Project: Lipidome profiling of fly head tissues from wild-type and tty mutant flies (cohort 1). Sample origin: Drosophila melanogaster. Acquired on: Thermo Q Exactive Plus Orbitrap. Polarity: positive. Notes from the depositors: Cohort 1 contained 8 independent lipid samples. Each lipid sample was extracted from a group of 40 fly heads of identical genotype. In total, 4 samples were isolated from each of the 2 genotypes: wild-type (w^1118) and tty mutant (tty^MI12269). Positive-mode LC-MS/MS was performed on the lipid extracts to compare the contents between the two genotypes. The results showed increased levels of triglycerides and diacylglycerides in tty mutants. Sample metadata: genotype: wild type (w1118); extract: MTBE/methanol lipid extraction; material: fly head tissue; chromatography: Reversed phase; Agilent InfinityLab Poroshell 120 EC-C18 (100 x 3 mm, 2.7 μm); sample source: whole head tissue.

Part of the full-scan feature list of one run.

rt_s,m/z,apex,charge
571,354.336,6.8e4,-
571,476.334,6.9e4,-
571,931.579,6.6e4,1
572,436.282,2.7e5,-
572,354.178,2.6e5,-
572,539.319,1.6e5,1
572,313.158,1.6e5,1
572,527.435,7.4e4,-
572,393.181,2.4e5,1
572,929.560,1.6e5,1
573,398.232,3.3e5,1
573,492.324,1.4e5,-
573,951.542,6.4e4,1
573,907.578,4.1e5,1
573,313.274,3.1e5,1
573,526.314,2.5e5,1
573,492.248,1.9e5,1
573,597.333,1.7e5,1
573,391.130,1.6e5,-
573,440.280,1.3e5,-
573,304.321,8.6e4,1
573,499.260,8.4e4,-
574,552.261,7.8e4,-
574,437.286,6.9e4,-
575,339.289,2.3e5,1
575,384.278,1.2e5,-
575,384.216,6.7e4,-
575,338.269,7.7e4,-
576,316.284,1.6e5,1
576,306.300,9.1e4,-
576,505.267,8.3e4,1
577,544.337,5.6e5,1
577,319.284,3.3e5,1
577,482.405,2.8e5,1
577,632.392,1.5e5,-
577,371.101,8.6e4,-
577,478.281,6.4e4,-
577,567.355,5.6e4,-
578,528.393,3.0e5,-
578,552.385,1.9e5,-
578,321.326,5.3e4,-
579,325.235,5.5e5,1
579,353.324,4.6e5,-
579,336.311,4.0e5,1
579,465.296,2.3e5,-
579,423.431,2.2e5,1
579,464.358,2.1e5,1
579,320.279,1.4e5,1
579,436.261,8.9e4,1
579,406.389,7.6e4,-
579,633.396,6.7e4,-
579,363.172,3.2e5,1
579,307.263,5.4e4,-
580,428.304,8.9e4,1
580,331.321,6.0e4,-
580,374.303,2.5e5,-
580,459.310,2.5e5,-
580,408.230,1.5e5,1
580,343.211,8.0e4,-
580,524.452,7.0e4,-
580,341.209,5.9e4,-
580,508.340,5.5e4,-
581,385.154,1.0e5,-
581,348.347,9.0e4,-
581,436.399,6.6e4,-
581,504.368,6.0e4,-
581,425.410,5.3e4,-
581,472.331,1.6e5,1
581,376.308,6.9e4,-
582,448.193,6.3e4,-
583,460.313,8.3e4,-
583,463.297,5.5e4,-
583,439.426,4.0e5,-
583,510.355,1.9e5,1
583,392.373,9.0e4,-
583,604.409,8.0e4,-
583,335.294,7.5e4,-
583,354.328,5.4e4,-
584,353.269,2.7e5,1
584,516.357,1.8e5,1
584,327.174,1.6e5,1
584,560.383,1.4e5,-
584,438.379,3.2e5,-
584,453.441,3.2e5,1
584,311.179,3.0e5,-
584,933.594,2.2e5,1
584,623.349,2.2e5,-
584,375.305,2.2e5,-
584,370.295,2.1e5,1
584,397.379,1.2e5,1
584,955.576,8.5e4,1
584,333.242,8.0e4,1
584,480.425,5.6e4,-
584,486.346,5.1e4,-
585,375.250,1.6e5,1
585,462.298,1.3e5,1
585,440.429,1.3e5,-
585,639.321,9.7e4,1
585,624.386,6.8e4,-
585,320.316,8.2e4,-
585,374.248,6.7e4,-
585,578.276,6.6e4,-
585,321.206,5.6e4,-
586,960.613,1.9e5,1
586,332.201,1.1e5,-
586,402.279,5.7e4,-
587,317.181,4.4e5,1
587,959.610,3.1e5,-
587,650.439,2.1e5,1
587,353.130,2.0e5,1
587,518.264,1.9e5,1
587,469.312,1.0e5,-
587,439.383,7.5e4,-
587,624.352,7.0e4,-
588,525.276,1.1e5,-
588,1003.574,6.8e4,-
588,672.525,5.2e4,1
588,981.592,1.3e5,1
588,312.261,1.1e5,-
588,509.335,1.0e5,-
588,587.356,7.9e4,-
588,305.259,6.3e4,-
588,490.290,5.6e4,-
589,468.309,3.9e5,-
589,394.353,2.2e5,-
589,359.222,9.5e4,-
589,377.326,6.4e4,-
589,388.263,5.3e4,-
589,524.272,3.7e5,-
590,379.238,2.6e5,-
591,609.250,6.5e4,-
591,422.347,5.0e4,-
591,311.258,4.4e5,-
591,715.312,6.3e4,-
591,395.356,5.8e4,-
591,628.499,5.3e4,-
592,380.241,6.5e4,-
592,314.269,6.5e4,-
593,584.473,8.6e4,1
593,367.224,7.7e4,-
593,374.326,6.9e4,-
593,356.352,6.3e4,-
594,554.176,1.3e5,1
594,348.196,5.8e4,1
594,346.295,3.6e5,1
594,352.254,1.6e5,-
595,420.332,1.8e5,-
595,339.326,5.1e4,-
595,676.455,6.0e4,-
596,309.240,1.3e5,-
596,374.363,1.2e5,1
596,540.447,1.1e5,-
596,303.232,5.1e4,-
598,608.392,2.9e5,1
598,315.232,2.0e5,-
598,317.269,1.3e5,-
598,371.352,9.4e4,1
598,546.416,6.7e4,-
599,393.334,1.0e5,1
599,355.070,9.6e4,-
599,333.300,1.0e5,1
600,350.327,1.6e5,1
600,339.251,1.1e5,1
600,440.314,8.5e4,-
601,329.190,5.9e4,1
602,489.336,1.1e5,-
602,454.389,8.1e4,-
602,511.318,7.6e4,1
602,354.345,5.5e4,-
603,446.363,9.1e4,1
604,390.313,4.9e5,1
604,435.232,5.6e4,1
604,770.452,5.4e4,1
604,351.326,8.2e4,-
605,412.295,1.3e5,1
605,392.310,1.5e5,-
605,386.363,8.0e4,-
606,353.341,2.2e5,-
606,490.338,6.7e4,-
606,670.326,8.4e4,-
607,313.159,6.7e4,1
607,354.337,2.0e5,-
607,337.274,2.0e5,-
607,686.358,1.1e5,1
607,370.368,5.9e4,-
607,328.285,5.6e4,-
607,635.411,5.5e4,-
608,496.421,1.5e5,1
608,318.300,1.1e5,1
608,539.352,7.8e4,-
608,672.424,7.3e4,-
608,378.206,5.5e4,-
608,369.336,9.3e4,-
608,332.279,8.0e4,-
608,756.436,5.5e4,-
609,452.394,1.6e5,-
609,315.253,2.0e5,-
609,974.959,1.5e5,2
609,974.487,6.5e4,-
609,355.340,5.2e4,-
